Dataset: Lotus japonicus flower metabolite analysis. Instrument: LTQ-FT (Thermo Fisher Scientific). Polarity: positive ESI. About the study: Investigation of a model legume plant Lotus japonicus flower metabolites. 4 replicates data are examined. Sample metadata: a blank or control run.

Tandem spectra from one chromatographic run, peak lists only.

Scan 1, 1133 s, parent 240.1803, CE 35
195.122 = 100
196.127 = 10

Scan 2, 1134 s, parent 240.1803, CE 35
195.094 = 100
196.140 = 9

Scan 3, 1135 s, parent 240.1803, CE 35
195.109 = 100
196.130 = 9

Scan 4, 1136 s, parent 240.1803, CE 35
195.096 = 100
196.139 = 9

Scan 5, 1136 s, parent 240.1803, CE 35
195.124 = 100
196.118 = 9

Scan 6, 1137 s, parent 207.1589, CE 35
151.048 = 100
133.114 = 57
145.115 = 34
89.099 = 29

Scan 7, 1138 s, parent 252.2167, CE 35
207.106 = 100
208.161 = 14

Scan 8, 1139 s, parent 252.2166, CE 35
207.089 = 100
208.087 = 9

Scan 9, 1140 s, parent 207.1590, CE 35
151.155 = 100
133.068 = 53
145.072 = 29
89.054 = 25

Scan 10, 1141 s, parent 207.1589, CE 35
151.080 = 100
133.117 = 54
145.184 = 32

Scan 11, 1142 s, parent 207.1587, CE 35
151.102 = 100
133.160 = 52
145.075 = 31

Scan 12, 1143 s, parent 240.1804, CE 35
195.121 = 100
196.141 = 9

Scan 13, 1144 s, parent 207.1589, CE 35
151.092 = 100
133.055 = 51
145.099 = 34
89.085 = 27

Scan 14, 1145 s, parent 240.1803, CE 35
195.091 = 100
196.107 = 9

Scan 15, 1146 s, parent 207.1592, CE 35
151.069 = 100
133.158 = 51
89.068 = 28

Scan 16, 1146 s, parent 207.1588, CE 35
151.115 = 100
133.113 = 54
145.147 = 32

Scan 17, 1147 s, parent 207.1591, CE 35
151.116 = 100
133.076 = 55
145.060 = 33
89.084 = 31
152.163 = 4

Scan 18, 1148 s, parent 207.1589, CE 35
151.087 = 100
133.065 = 53
145.168 = 30

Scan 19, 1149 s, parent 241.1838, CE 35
195.115 = 100
196.208 = 9

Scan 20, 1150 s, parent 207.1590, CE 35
151.082 = 100
133.069 = 60
145.081 = 35

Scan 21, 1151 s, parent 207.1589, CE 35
151.068 = 100
133.106 = 51
145.094 = 33

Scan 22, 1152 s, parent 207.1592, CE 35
151.081 = 100
133.139 = 56
145.146 = 31

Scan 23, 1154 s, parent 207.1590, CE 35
151.175 = 100
133.116 = 55
145.077 = 31

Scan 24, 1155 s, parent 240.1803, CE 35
195.059 = 100
196.107 = 9

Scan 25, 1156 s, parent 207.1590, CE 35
151.089 = 100
133.105 = 52
145.121 = 31

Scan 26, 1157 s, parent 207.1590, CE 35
151.092 = 100
133.082 = 53
145.070 = 29

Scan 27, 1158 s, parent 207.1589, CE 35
151.112 = 100
145.095 = 33
89.080 = 29

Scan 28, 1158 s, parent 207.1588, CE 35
151.041 = 100
133.169 = 55
145.181 = 30
89.104 = 28

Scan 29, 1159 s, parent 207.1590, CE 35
151.094 = 100
133.093 = 53
145.040 = 33
89.045 = 30

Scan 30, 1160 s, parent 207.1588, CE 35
151.065 = 100
133.169 = 51
145.118 = 32

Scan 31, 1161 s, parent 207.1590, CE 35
151.139 = 100
133.110 = 53
145.193 = 32

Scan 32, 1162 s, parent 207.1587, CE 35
151.043 = 100
145.095 = 33
89.070 = 32

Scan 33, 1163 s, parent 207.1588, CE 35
151.076 = 100
133.167 = 56
145.068 = 33

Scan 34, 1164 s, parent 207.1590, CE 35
151.067 = 100
133.067 = 56
145.099 = 33
89.089 = 30

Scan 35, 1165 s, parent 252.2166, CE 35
207.091 = 100
208.082 = 11

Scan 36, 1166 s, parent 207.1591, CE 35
151.093 = 100
133.038 = 52
145.063 = 30
89.086 = 28
152.183 = 4

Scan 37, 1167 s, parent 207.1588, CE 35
151.115 = 100
133.173 = 53
145.095 = 33
89.056 = 29

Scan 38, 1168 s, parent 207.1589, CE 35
151.076 = 100
133.112 = 53
145.082 = 31
89.057 = 29

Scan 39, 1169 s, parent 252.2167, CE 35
207.111 = 100
208.105 = 11

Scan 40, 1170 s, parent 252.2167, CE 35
207.093 = 100
208.136 = 11
